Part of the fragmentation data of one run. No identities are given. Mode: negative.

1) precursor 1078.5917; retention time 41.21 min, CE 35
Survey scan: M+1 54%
  703.5599  5
  735.5528  4
  747.5377  3
  977.6597  9
  1033.7471  12
  1034.5981  100

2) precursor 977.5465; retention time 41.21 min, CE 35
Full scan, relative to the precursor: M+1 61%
  421.3634  4
  511.4539  4
  532.2787  6
  554.4872  5
  555.4633  4
  572.4031  35
  573.4750  12
  646.4496  100
  647.4609  34
  759.5070  6
  760.6003  3
  959.7215  3
  960.5638  11
  961.6214  3

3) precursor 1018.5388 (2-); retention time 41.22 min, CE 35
  510.5361  7
  607.4632  19
  625.5268  7
  704.4189  14
  722.4572  100
  872.9688  22
  899.6639  30
  974.4727  14
  996.4934  65
  1000.5228  16
  1040.5612  8
  1278.6931  24
  1296.6014  86
  1746.6815  7

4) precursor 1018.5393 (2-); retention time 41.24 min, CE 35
  607.4177  19
  704.4210  13
  722.4175  100
  723.5254  19
  873.0812  18
  899.5831  21
  900.7163  7
  996.5317  54
  997.5674  22
  1000.8030  11
  1278.6560  15
  1279.7493  6
  1296.6034  58
  1297.7249  28

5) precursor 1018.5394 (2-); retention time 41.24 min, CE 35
  607.3660  19
  704.4570  18
  722.4120  100
  873.0303  13
  899.6895  30
  974.5344  16
  996.4872  58
  1000.6168  10
  1040.6250  5
  1119.6417  5
  1278.6514  22
  1296.5703  71
  1393.6721  5
  1931.6854  17

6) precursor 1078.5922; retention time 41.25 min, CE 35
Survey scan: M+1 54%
  703.4945  5
  735.5397  4
  747.5912  2
  977.6736  8
  989.6533  2
  1033.6879  22
  1034.6240  100

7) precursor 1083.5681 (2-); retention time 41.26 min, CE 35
  1039.6565  4
  1968.6649  12
  1970.8143  100
  1992.7716  10

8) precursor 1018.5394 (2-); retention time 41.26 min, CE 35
  607.3950  14
  704.4561  15
  722.4078  100
  723.4287  28
  899.5692  20
  900.5344  11
  974.4948  8
  996.5193  51
  997.5883  27
  1000.7915  10
  1278.6600  16
  1279.6404  9
  1296.6158  54
  1297.6040  41

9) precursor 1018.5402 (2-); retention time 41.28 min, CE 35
  607.4119  19
  704.3566  17
  722.4377  100
  723.4932  19
  899.5831  28
  900.6329  8
  974.4958  22
  996.5269  57
  997.6696  24
  1000.7012  17
  1278.6917  19
  1279.7646  8
  1296.5840  79
  1297.6333  35

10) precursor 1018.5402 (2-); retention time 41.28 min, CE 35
  510.4405  5
  607.4767  18
  625.4936  6
  704.3995  19
  722.3993  100
  899.5706  35
  930.5885  10
  974.4668  50
  996.4873  67
  1000.4390  10
  1040.5759  6
  1278.6770  19
  1295.9403  6
  1296.6129  75

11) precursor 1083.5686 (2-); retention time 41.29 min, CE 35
  558.5819  15
  598.4938  16
  608.5554  11
  697.3234  15
  928.7570  10
  934.8723  29
  968.8647  19
  982.8796  15
  1039.7371  36
  1065.2429  16
  1932.5270  100
  1938.8429  24
  1963.9498  14
  1983.4176  25

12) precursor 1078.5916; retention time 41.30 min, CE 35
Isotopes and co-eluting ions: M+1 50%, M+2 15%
  703.5697  4
  735.4881  4
  977.5771  7
  989.6393  6
  990.6643  5
  1033.5872  46
  1034.6636  100

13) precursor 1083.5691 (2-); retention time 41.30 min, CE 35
  1038.4109  3
  1998.2926  100

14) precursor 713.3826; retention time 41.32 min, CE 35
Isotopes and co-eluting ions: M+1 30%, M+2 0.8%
  224.1378  2
  323.2003  8
  337.2053  2
  340.3527  9
  372.4077  5
  468.2864  100
  486.3911  9
  566.2185  3
  582.3391  4
  583.3259  2
  677.8229  3
  678.5333  3
  695.3885  16
  696.4843  22

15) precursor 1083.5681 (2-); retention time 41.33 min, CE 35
  499.2984  12
  539.1986  15
  674.1401  9
  701.5494  21
  773.7959  10
  968.6255  18
  1039.5858  100
  1054.2285  11
  1065.3538  63
  1066.0194  17
  1427.2008  11
  1923.3741  26
  1988.4015  23
  1989.0629  26

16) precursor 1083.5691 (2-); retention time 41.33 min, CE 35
  591.6443  12
  593.6393  10
  704.2903  13
  833.6957  16
  967.6271  13
  1038.5437  100
  1040.0558  12
  1046.8689  26
  1065.5225  21
  1067.6963  13
  1426.1495  19
  1948.4210  17
  1955.8368  90
  1980.5295  46

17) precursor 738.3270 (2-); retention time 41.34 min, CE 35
  613.5458  5
  635.5591  12
  657.3854  9
  685.6188  6
  692.5807  13
  694.6273  30
  701.3694  11
  701.9901  4
  707.5645  33
  714.6346  10
  716.4124  100
  717.0482  41
  720.6143  4
  723.5504  12

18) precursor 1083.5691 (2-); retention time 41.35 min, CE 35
  518.2106  56
  536.4832  58
  736.5024  52
  738.9149  64
  771.3655  56
  1039.4058  62
  1040.7754  96
  1066.6108  100
  1782.3588  43
  1959.4382  53
  1965.8119  71
  1971.2020  61
  1997.1791  78
  1999.7712  42

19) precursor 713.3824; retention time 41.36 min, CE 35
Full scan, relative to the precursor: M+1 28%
  323.2869  8
  337.2944  5
  340.2384  7
  372.3436  6
  468.3190  100
  486.3298  9
  566.3381  3
  582.2344  4
  678.3435  3
  695.3683  20
  696.5140  23

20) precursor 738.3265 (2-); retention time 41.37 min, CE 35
  635.6095  11
  657.3798  6
  657.9803  3
  685.6241  5
  692.6640  7
  694.5905  20
  701.5543  10
  707.6499  17
  714.5612  9
  716.5880  100
  720.7978  3
  723.6121  9

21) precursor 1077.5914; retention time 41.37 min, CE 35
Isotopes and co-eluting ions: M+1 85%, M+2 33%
  989.6064  18
  1033.5416  100

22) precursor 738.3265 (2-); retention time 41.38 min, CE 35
  613.6904  3
  624.5433  8
  635.6661  10
  657.5641  10
  685.6663  3
  692.5680  8
  694.6675  22
  701.6127  11
  707.6510  16
  714.6543  9
  716.6367  100
  717.4650  8
  721.1927  4
  723.6386  11

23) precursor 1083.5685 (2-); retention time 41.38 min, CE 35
  557.5863  24
  639.5768  51
  742.6508  19
  851.8136  17
  916.1504  25
  937.3778  28
  959.7657  40
  1037.5117  25
  1039.8354  33
  1051.6730  66
  1064.6859  34
  1065.4802  100
  1979.8199  14
  1987.0588  20

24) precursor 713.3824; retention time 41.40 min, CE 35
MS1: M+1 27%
  226.1032  2
  323.2900  8
  337.2519  3
  340.2734  9
  372.3265  4
  468.3299  100
  486.4029  9
  566.2938  2
  582.2915  4
  678.4537  3
  695.3807  15
  696.4138  18

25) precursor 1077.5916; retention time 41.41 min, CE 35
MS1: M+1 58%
  989.6281  16
  1033.5685  100

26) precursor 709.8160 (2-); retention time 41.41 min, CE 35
  642.2126  2
  657.1593  5
  664.0807  6
  666.0394  25
  672.9252  2
  679.1163  27
  686.0842  8
  688.0652  100
  692.0814  3
  694.8500  3
  700.9788  2

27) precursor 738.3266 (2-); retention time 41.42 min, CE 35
  613.7323  4
  635.5960  15
  657.3273  6
  685.5607  5
  692.5572  15
  694.5890  33
  701.3503  9
  702.0323  7
  707.6511  22
  714.5789  9
  716.3815  100
  717.0025  47
  720.5966  4
  723.5328  15

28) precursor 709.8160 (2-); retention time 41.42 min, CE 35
  642.1895  4
  657.1888  8
  664.1498  10
  666.2195  36
  670.3275  4
  673.2015  6
  677.1006  3
  679.1718  39
  680.0060  4
  686.1854  12
  687.8962  100
  688.5211  71
  694.9739  4
  701.0288  9

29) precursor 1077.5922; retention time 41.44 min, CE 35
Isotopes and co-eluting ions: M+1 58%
  989.5721  16
  1033.5790  100

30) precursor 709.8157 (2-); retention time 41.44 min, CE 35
  657.1958  7
  663.9111  3
  664.5342  3
  666.1332  25
  672.9453  3
  679.1138  26
  685.9252  4
  686.5621  2
  688.0571  100
  695.1397  4

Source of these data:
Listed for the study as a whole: food metagenome, blank sample
MS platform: LTQ-FT (Thermo Fisher Scientific)
Sample: organism: food metagenome; food: Cheese (Parmesan)
Dataset: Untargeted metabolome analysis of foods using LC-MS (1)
